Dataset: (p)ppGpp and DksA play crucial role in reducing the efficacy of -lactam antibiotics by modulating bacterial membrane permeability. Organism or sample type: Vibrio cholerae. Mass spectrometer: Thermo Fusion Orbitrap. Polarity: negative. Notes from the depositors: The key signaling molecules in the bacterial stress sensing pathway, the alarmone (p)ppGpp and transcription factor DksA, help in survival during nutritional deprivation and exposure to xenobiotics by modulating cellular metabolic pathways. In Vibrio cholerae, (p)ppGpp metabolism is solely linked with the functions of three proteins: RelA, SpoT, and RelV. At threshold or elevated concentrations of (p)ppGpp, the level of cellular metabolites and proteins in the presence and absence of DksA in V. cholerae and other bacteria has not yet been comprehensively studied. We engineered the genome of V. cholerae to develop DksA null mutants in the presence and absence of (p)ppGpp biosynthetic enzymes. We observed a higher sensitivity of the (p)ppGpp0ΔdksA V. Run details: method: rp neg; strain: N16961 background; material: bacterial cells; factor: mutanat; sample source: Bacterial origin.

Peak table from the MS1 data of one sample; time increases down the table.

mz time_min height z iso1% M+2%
88.9879 2.62 1.2e4 - - -
161.8497 2.62 1.1e4 - - -
288.1203 2.62 8.6e3 - - -
180.0526 2.62 7.6e3 - - -
76.0119 2.62 7.3e3 - - -
223.9021 2.62 6.2e3 - - -
182.9546 2.62 4.3e3 - - -
342.8250 2.62 3.6e3 - - -
434.0720 2.62 3.5e3 - - -
617.2251 2.62 3.4e3 - - -
170.9438 2.62 3.1e3 - - -
134.0471 2.65 3.0e4 - - -
375.8437 2.65 6.0e3 - - -
460.8559 2.65 5.6e3 - - -
196.9438 2.65 5.5e3 - - -
316.8747 2.65 4.2e3 - - -
183.9131 2.65 4.0e3 - - -
286.9085 2.65 3.9e3 - - -
191.9301 2.65 3.9e3 - - -
250.9211 2.65 3.4e3 - - -
177.9130 2.65 2.7e3 - - -
273.9455 2.65 2.5e3 - - -
229.8743 2.68 2.7e4 - - -
90.9926 2.68 1.5e4 - - -
210.9497 2.68 9.3e3 - - -
95.0249 2.68 3.7e3 - - -
359.8712 2.68 3.3e3 - - -
164.0352 2.68 3.2e3 - - -
291.8838 2.68 3.1e3 - - -
276.0177 2.71 2.0e4 - - -
217.1194 2.71 1.4e4 - - -
389.0030 2.71 1.3e4 - - -
342.9974 2.71 1.2e4 - - -
620.0538 2.71 4.5e3 - - -
258.9521 2.71 3.7e3 - - -
143.1076 2.71 2.6e3 - - -
116.0351 2.74 2.6e4 - - -
321.0154 2.74 1.9e4 - - -
278.0182 2.74 9.5e3 - - -
324.9926 2.74 5.7e3 - - -
257.9549 2.74 4.7e3 - - -
280.0135 2.74 4.7e3 - - -
263.8557 2.74 4.4e3 - - -
160.8436 2.74 3.7e3 - - -
200.0565 2.77 1.6e4 - - -
220.1469 2.77 7.8e3 - - -
245.1144 2.77 6.0e3 - - -
367.9066 2.77 5.3e3 - - -
213.8831 2.77 2.8e3 - - -
156.0664 2.77 2.6e3 - - -
201.9061 2.80 8.3e3 - - -
184.9159 2.80 8.1e3 - - -
146.9340 2.80 3.6e3 - - -
303.8961 2.80 3.0e3 - - -
320.8865 2.82 7.0e3 - - -
297.0859 2.82 4.8e3 - - -
94.9249 2.82 4.8e3 - - -
223.9019 2.82 4.3e3 - - -
135.0310 2.82 4.2e3 - - -
350.9283 2.82 3.8e3 - - -
172.0978 2.82 3.3e3 - - -
313.9380 2.82 2.4e3 - - -
209.9491 2.85 1.3e4 - - -
259.0009 2.85 6.1e3 - - -
403.8786 2.85 5.8e3 - - -
295.9055 2.85 5.3e3 - - -
334.8802 2.85 4.0e3 - - -
258.1461 2.85 3.2e3 - - -
257.9188 2.85 3.0e3 - - -
266.8509 2.85 2.8e3 - - -
267.8481 2.88 3.3e4 - - -
132.8677 2.88 3.1e4 - - -
146.9232 2.88 2.4e4 - - -
228.9603 2.88 2.1e4 - - -
258.0814 2.88 1.9e4 - - -
174.0230 2.88 1.8e4 - - -
242.0106 2.88 1.3e4 - - -
146.9613 2.88 1.3e4 - - -
189.8706 2.88 8.1e3 - - -
182.9000 2.88 5.6e3 - - -
327.8593 2.88 5.6e3 - - -
186.9295 2.88 5.0e3 - - -
203.8444 2.88 4.9e3 - - -
182.9193 2.88 4.8e3 - - -
443.8313 2.88 4.7e3 - - -
284.8383 2.88 4.7e3 - - -
232.9445 2.88 3.9e3 - - -
188.8613 2.88 3.7e3 - - -
176.9605 2.88 3.4e3 - - -
186.9339 2.88 3.3e3 - - -
303.9137 2.91 3.2e4 - - -
199.8050 2.91 2.4e4 - - -
275.8799 2.91 2.2e4 - - -
325.0655 2.91 8.5e3 - - -
239.0674 2.91 6.3e3 - - -
492.8056 2.91 5.8e3 - - -
361.8724 2.91 5.7e3 - - -
213.8732 2.91 5.1e3 - - -
217.8502 2.91 4.5e3 - - -
201.8020 2.91 4.4e3 - - -
350.0760 2.91 4.2e3 - - -
347.0476 2.91 4.0e3 - - -
244.8847 2.91 3.4e3 - - -
121.9045 2.91 2.2e3 - - -
201.0380 2.94 6.5e3 - - -
224.9088 2.94 6.0e3 - - -
178.9489 2.94 5.8e3 - - -
90.7734 2.94 5.0e3 - - -
437.8315 2.94 3.9e3 - - -
140.0352 2.94 3.5e3 - - -
246.9653 2.94 3.4e3 - - -
169.0869 2.94 3.0e3 - - -
414.7894 2.94 2.8e3 - - -
162.9823 2.97 1.8e4 - - -
279.0600 2.97 1.1e4 - - -
275.9062 2.97 1.0e4 - - -
177.0404 2.97 5.2e3 - - -
297.8619 2.97 3.3e3 - - -
163.9134 2.97 2.9e3 - - -
251.8637 3.00 2.1e4 - - -
331.9326 3.00 1.4e4 - - -
118.9924 3.00 1.1e4 - - -
142.9961 3.00 1.0e4 - - -
454.0537 3.00 5.7e3 - - -
389.0371 3.00 5.3e3 - - -
309.8797 3.00 4.0e3 - - -
263.9555 3.00 3.9e3 - - -
128.8779 3.00 3.9e3 - - -
94.9948 3.00 3.8e3 - - -
355.9951 3.00 3.5e3 - - -
247.8849 3.00 3.4e3 - - -
604.0705 3.00 3.4e3 - - -
185.1183 3.00 3.4e3 - - -
225.9157 3.03 3.6e4 - - -
215.8869 3.03 3.5e4 - - -
263.8896 3.03 3.2e4 - - -
253.9552 3.03 2.5e4 - - -
217.8839 3.03 2.3e4 - - -
253.8608 3.03 1.9e4 - - -
311.8750 3.03 1.9e4 - - -
273.9184 3.03 1.8e4 - - -
299.0207 3.03 1.6e4 - - -
225.0017 3.03 1.6e4 - - -
313.8720 3.03 1.6e4 - - -
307.9164 3.03 1.5e4 - - -
227.9128 3.03 1.3e4 - - -
309.9134 3.03 1.1e4 - - -
302.9792 3.03 1.0e4 - - -
255.8578 3.03 9.7e3 - - -
323.9004 3.03 9.1e3 - - -
226.9976 3.03 8.8e3 - - -
321.9039 3.03 8.6e3 - - -
349.9376 3.03 7.6e3 - - -
265.8866 3.03 7.2e3 - - -
182.8966 3.03 6.1e3 - - -
205.0354 3.03 6.0e3 - - -
136.8941 3.03 4.3e3 - - -
156.0301 3.03 3.8e3 - - -
438.8739 3.03 2.8e3 - - -
162.0420 3.06 8.9e3 - - -
302.8989 3.06 7.9e3 - - -
633.1271 3.09 2.8e4 1 26 -
655.1090 3.09 9.2e3 - - -
664.0567 3.09 8.3e3 - - -
343.8674 3.09 5.6e3 - - -
153.8998 3.09 4.7e3 - - -
462.8787 3.09 4.1e3 - - -
112.0402 3.09 3.7e3 - - -
161.8756 3.09 3.5e3 - - -
258.9161 3.12 2.2e4 - - -
246.0621 3.12 8.2e3 - - -
392.8684 3.12 5.8e3 - - -
307.8959 3.12 4.3e3 - - -
292.8702 3.12 3.8e3 - - -
286.9083 3.12 3.7e3 - - -
218.0671 3.12 2.7e3 - - -
134.0471 3.15 3.3e4 - - -
209.8338 3.15 1.9e4 - - -
90.9931 3.15 1.7e4 - - -
91.0142 3.15 1.6e4 - - -
246.8645 3.15 4.5e3 - - -
311.0999 3.15 4.4e3 - - -
170.9442 3.15 4.3e3 - - -
220.8452 3.15 3.3e3 - - -
174.8870 3.15 3.0e3 - - -
112.0038 3.15 3.0e3 - - -
277.0117 3.15 2.4e3 - - -
233.9355 3.15 2.3e3 - - -
134.8660 3.18 1.6e4 - - -
218.0493 3.18 8.1e3 - - -
248.8872 3.18 5.2e3 - - -
155.0713 3.18 3.6e3 - - -
282.8802 3.18 3.1e3 - - -
337.0445 3.21 2.4e4 - - -
188.9331 3.21 8.8e3 - - -
91.2349 3.21 8.0e3 - - -
269.8452 3.21 6.5e3 - - -
199.8869 3.21 5.1e3 - - -
384.8623 3.21 4.7e3 - - -
209.9354 3.21 4.5e3 - - -
138.9067 3.21 3.8e3 - - -
194.8557 3.21 3.8e3 - - -
336.8906 3.21 3.5e3 - - -
130.9574 3.21 3.2e3 - - -
124.8944 3.21 3.1e3 - - -
104.9278 3.21 2.7e3 - - -
256.0828 3.24 1.1e4 - - -
297.9008 3.24 6.2e3 - - -
266.8508 3.24 4.0e3 - - -
162.9334 3.24 3.1e3 - - -
183.9130 3.24 2.8e3 - - -
375.8781 3.27 1.6e4 - - -
163.8468 3.27 9.4e3 - - -
90.7728 3.27 6.8e3 - - -
511.8530 3.27 3.9e3 - - -
257.9189 3.27 3.6e3 - - -
159.9862 3.27 3.5e3 - - -
385.8678 3.27 3.0e3 - - -
90.9928 3.30 1.8e4 - - -
292.9090 3.30 1.0e4 - - -
388.8914 3.30 7.0e3 - - -
165.8943 3.30 4.0e3 - - -
71.0136 3.30 3.2e3 - - -
269.9065 3.30 3.1e3 - - -
287.9056 3.30 2.6e3 - - -
325.9012 3.33 7.3e3 - - -
125.0355 3.33 6.6e3 - - -
426.0225 3.33 3.2e3 - - -
228.9635 3.33 2.9e3 - - -
277.9067 3.33 2.8e3 - - -
274.1411 3.36 6.8e3 - - -
350.9284 3.36 5.4e3 - - -
234.8559 3.36 5.4e3 - - -
357.8730 3.36 4.4e3 - - -
413.8817 3.36 3.8e3 - - -
179.8418 3.36 3.7e3 - - -
128.8779 3.36 3.6e3 - - -
363.8930 3.36 3.2e3 - - -
117.9285 3.39 3.3e4 - - -
299.9193 3.39 1.6e4 - - -
142.0508 3.39 9.6e3 - - -
343.8938 3.39 6.7e3 - - -
446.9061 3.39 6.5e3 - - -
324.8810 3.39 6.1e3 - - -
488.8288 3.39 5.3e3 - - -
330.8994 3.39 3.9e3 - - -
387.1148 3.39 3.7e3 - - -
346.0558 3.39 3.3e3 - - -
393.8499 3.39 2.5e3 - - -
197.9632 3.41 1.3e4 - - -
114.9897 3.41 5.9e3 - - -
433.8368 3.41 5.4e3 - - -
460.8559 3.41 5.0e3 - - -
456.8788 3.41 4.3e3 - - -
232.9445 3.41 4.2e3 - - -
462.8788 3.41 4.2e3 - - -
225.9267 3.41 4.2e3 - - -
368.8898 3.41 3.9e3 - - -
350.8584 3.41 3.7e3 - - -
311.8520 3.41 3.3e3 - - -
443.8311 3.41 3.2e3 - - -
244.8847 3.41 3.2e3 - - -
359.8714 3.41 3.1e3 - - -
410.8124 3.41 3.1e3 - - -
311.9439 3.41 3.0e3 - - -
181.9376 3.41 2.9e3 - - -
132.8677 3.44 3.2e4 - - -
257.0781 3.44 3.2e4 - - -
326.9035 3.44 1.4e4 - - -
289.8856 3.44 7.3e3 - - -
306.9193 3.44 7.2e3 - - -
169.8336 3.44 6.6e3 - - -
231.9436 3.44 5.8e3 - - -
191.9313 3.44 5.3e3 - - -
153.8684 3.44 4.2e3 - - -
213.0040 3.44 4.1e3 - - -
291.8836 3.44 3.9e3 - - -
165.8438 3.44 3.5e3 - - -
604.0703 3.44 3.5e3 - - -
528.8434 3.44 3.3e3 - - -
443.8657 3.47 1.0e4 - - -
181.9175 3.47 5.9e3 - - -
211.9145 3.47 4.0e3 - - -
556.8164 3.47 3.5e3 - - -
88.0119 3.47 3.5e3 - - -
438.8739 3.47 3.3e3 - - -
168.8869 3.47 3.0e3 - - -
232.9148 3.50 5.9e3 - - -
91.2350 3.50 5.5e3 - - -
263.8557 3.50 3.8e3 - - -
171.0063 3.50 3.7e3 - - -
195.0510 3.50 3.3e3 - - -
82.9717 3.53 3.4e4 - - -
91.0142 3.53 1.7e4 - - -
232.0100 3.53 1.3e4 - - -
125.0243 3.53 1.1e4 - - -
163.8973 3.53 9.9e3 - - -
687.1074 3.53 3.5e3 - - -
191.9289 3.53 3.3e3 - - -
479.8690 3.53 3.3e3 - - -
130.9574 3.53 2.9e3 - - -
134.0470 3.56 2.9e4 - - -
367.0621 3.56 2.3e4 - - -
258.1461 3.56 1.6e4 - - -
320.9038 3.56 7.9e3 - - -
421.8836 3.56 7.0e3 - - -
403.8788 3.56 6.7e3 - - -
435.0497 3.56 6.4e3 - - -
173.1182 3.56 4.5e3 - - -
209.9354 3.56 4.2e3 - - -
301.9184 3.56 3.4e3 - - -
141.0191 3.56 3.3e3 - - -
664.2690 3.59 7.7e3 - - -
170.0458 3.59 5.3e3 - - -
157.8629 3.59 5.3e3 - - -
196.9439 3.59 5.1e3 - - -
169.0869 3.59 4.8e3 - - -
112.0038 3.59 3.6e3 - - -
385.8678 3.59 2.7e3 - - -
111.0086 3.59 2.6e3 - - -
115.9205 3.62 3.1e4 - - -
227.0674 3.62 2.4e4 - - -
127.0148 3.62 1.8e4 - - -
263.0442 3.62 1.3e4 - - -
652.0817 3.62 1.1e4 - - -
324.9427 3.62 4.8e3 - - -
90.7736 3.62 4.1e3 - - -
297.8274 3.62 3.9e3 - - -
127.0018 3.62 3.1e3 - - -
474.0827 3.65 1.6e4 - - -
121.9439 3.65 1.6e4 - - -
749.1330 3.65 1.3e4 - - -
439.8886 3.65 7.9e3 - - -
223.8395 3.65 7.7e3 - - -
411.8812 3.65 5.7e3 - - -
94.9249 3.65 5.1e3 - - -
700.0776 3.65 4.5e3 - - -
365.8494 3.65 4.3e3 - - -
514.8937 3.65 4.0e3 - - -
188.8613 3.65 4.0e3 - - -
118.9924 3.65 3.7e3 - - -
369.8611 3.65 3.3e3 - - -
247.8849 3.65 3.2e3 - - -
125.0355 3.65 3.0e3 - - -
242.9436 3.68 3.4e4 - - -
191.9462 3.68 2.9e4 - - -
371.9011 3.68 2.4e4 - - -
207.9187 3.68 1.8e4 - - -
197.8898 3.68 1.4e4 - - -
394.8909 3.68 1.0e4 - - -
384.9356 3.68 9.6e3 - - -
365.8839 3.68 7.5e3 - - -
172.8678 3.68 7.4e3 - - -
114.0195 3.68 6.5e3 - - -
243.9562 3.68 6.2e3 - - -
223.9629 3.68 5.8e3 - - -
126.8808 3.68 5.3e3 - - -
233.9470 3.68 5.0e3 - - -
182.9000 3.68 4.6e3 - - -
292.8701 3.68 4.3e3 - - -
244.9855 3.68 4.2e3 - - -
192.9588 3.68 3.8e3 - - -
300.9025 3.68 3.8e3 - - -
140.0352 3.68 3.4e3 - - -
214.8925 3.68 3.3e3 - - -
378.9187 3.71 9.1e3 - - -
294.9535 3.71 6.5e3 - - -
158.8466 3.71 5.2e3 - - -
158.0457 3.71 4.9e3 - - -
261.8134 3.71 4.1e3 - - -
159.8937 3.71 3.8e3 - - -
690.0911 3.71 3.5e3 - - -
334.8803 3.71 2.9e3 - - -
163.0399 3.74 1.3e4 - - -
376.0667 3.74 1.2e4 - - -
750.1365 3.74 5.2e3 - - -
201.8020 3.74 5.0e3 - - -
507.8761 3.74 4.8e3 - - -
223.9021 3.74 3.3e3 - - -
172.8320 3.74 2.4e3 - - -
82.9717 3.77 3.4e4 - - -
535.6178 3.77 3.1e4 2 43 -
127.0399 3.77 1.7e4 - - -
551.5841 3.77 1.5e4 - - -
317.8305 3.77 1.1e4 - - -
136.8630 3.77 9.1e3 - - -
99.0449 3.77 7.1e3 - - -
452.9231 3.77 5.8e3 - - -
395.9088 3.77 5.1e3 - - -
186.8976 3.77 5.1e3 - - -
220.8452 3.77 4.8e3 - - -
617.2241 3.77 3.6e3 - - -
420.8687 3.77 3.2e3 - - -
316.9481 3.80 2.2e4 - - -
689.0880 3.80 1.4e4 - - -
310.9312 3.80 1.4e4 - - -
88.0038 3.80 1.2e4 - - -
265.9508 3.80 1.2e4 - - -
238.9317 3.80 1.1e4 - - -
168.8361 3.80 1.1e4 - - -
